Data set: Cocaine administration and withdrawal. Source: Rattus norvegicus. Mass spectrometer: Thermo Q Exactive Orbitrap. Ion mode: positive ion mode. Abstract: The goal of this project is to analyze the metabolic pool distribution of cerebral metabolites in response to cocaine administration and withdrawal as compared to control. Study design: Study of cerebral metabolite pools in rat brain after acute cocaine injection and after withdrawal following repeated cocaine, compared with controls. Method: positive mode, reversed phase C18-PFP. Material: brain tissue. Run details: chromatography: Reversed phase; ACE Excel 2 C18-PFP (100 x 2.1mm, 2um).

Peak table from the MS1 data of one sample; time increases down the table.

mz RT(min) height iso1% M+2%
228.2 6.21 3.1e4 - -
267.1 6.21 3.1e4 - -
283.9 6.21 3.0e4 - -
104.3 6.22 8.1e4 - -
300.7 6.22 7.7e4 - -
848.4 6.22 5.8e4 - -
268.0 6.22 5.5e4 - -
313.9 6.22 5.3e4 - -
256.1 6.22 3.4e4 - -
897.8 6.22 3.2e4 - -
266.0 6.23 3.0e4 - -
423.1 6.24 5.1e4 46 -
394.5 6.24 3.2e4 - -
311.1 6.24 2.7e4 - -
235.0 6.24 2.7e4 - -
204.1 6.25 1.0e5 - -
318.7 6.25 4.4e4 - -
279.0 6.25 3.6e4 - -
327.9 6.25 3.4e4 - -
260.2 6.25 3.0e4 - -
291.0 6.25 2.7e4 - -
212.0 6.26 1.1e5 - -
174.1 6.26 8.6e4 - -
207.9 6.26 5.8e4 - -
105.1 6.26 5.8e4 - -
330.7 6.26 5.4e4 - -
329.8 6.26 3.9e4 - -
306.9 6.26 3.6e4 - -
219.0 6.26 3.2e4 - -
277.0 6.26 3.2e4 - -
947.3 6.26 2.9e4 - -
332.9 6.26 2.8e4 - -
504.1 6.26 2.8e4 - -
303.9 6.26 4.5e4 - -
221.2 6.26 3.8e4 - -
305.8 6.26 3.4e4 - -
312.6 6.26 3.4e4 - -
274.0 6.26 3.1e4 - -
281.8 6.26 3.1e4 - -
893.3 6.26 2.7e4 - -
202.0 6.27 6.9e4 - -
222.1 6.27 4.3e4 - -
123.2 6.27 4.3e4 - -
280.0 6.27 3.4e4 - -
231.0 6.27 3.2e4 - -
304.9 6.27 3.2e4 - -
84.3 6.27 3.1e4 - -
306.0 6.27 2.7e4 - -
220.1 6.28 4.9e4 - -
237.1 6.28 4.0e4 - -
216.1 6.28 3.8e4 - -
297.0 6.28 3.6e4 - -
308.9 6.28 3.6e4 - -
281.0 6.28 3.4e4 - -
286.1 6.29 4.8e4 - -
297.8 6.29 3.8e4 - -
294.9 6.29 8.0e4 - -
292.9 6.29 2.8e4 - -
295.9 6.30 4.8e4 - -
252.1 6.30 4.3e4 - -
223.1 6.31 5.4e4 - -
293.9 6.31 3.5e4 - -
225.0 6.31 3.2e4 - -
259.8 6.31 3.1e4 - -
98.0 6.32 6.0e4 - -
128.2 6.32 5.2e4 - -
218.1 6.32 4.6e4 - -
192.1 6.32 3.4e4 - -
236.0 6.32 2.9e4 - -
250.0 6.32 2.9e4 - -
278.0 6.32 2.8e4 - -
126.2 6.32 2.8e4 - -
224.0 6.34 5.6e4 - -
239.0 6.34 2.9e4 - -
309.8 6.34 3.8e4 - -
193.2 6.39 6.4e4 - -
210.8 6.44 7.7e4 - -
95.7 6.48 8.9e4 - -
96.1 6.54 9.7e4 - -
96.2 6.67 4.5e4 - -
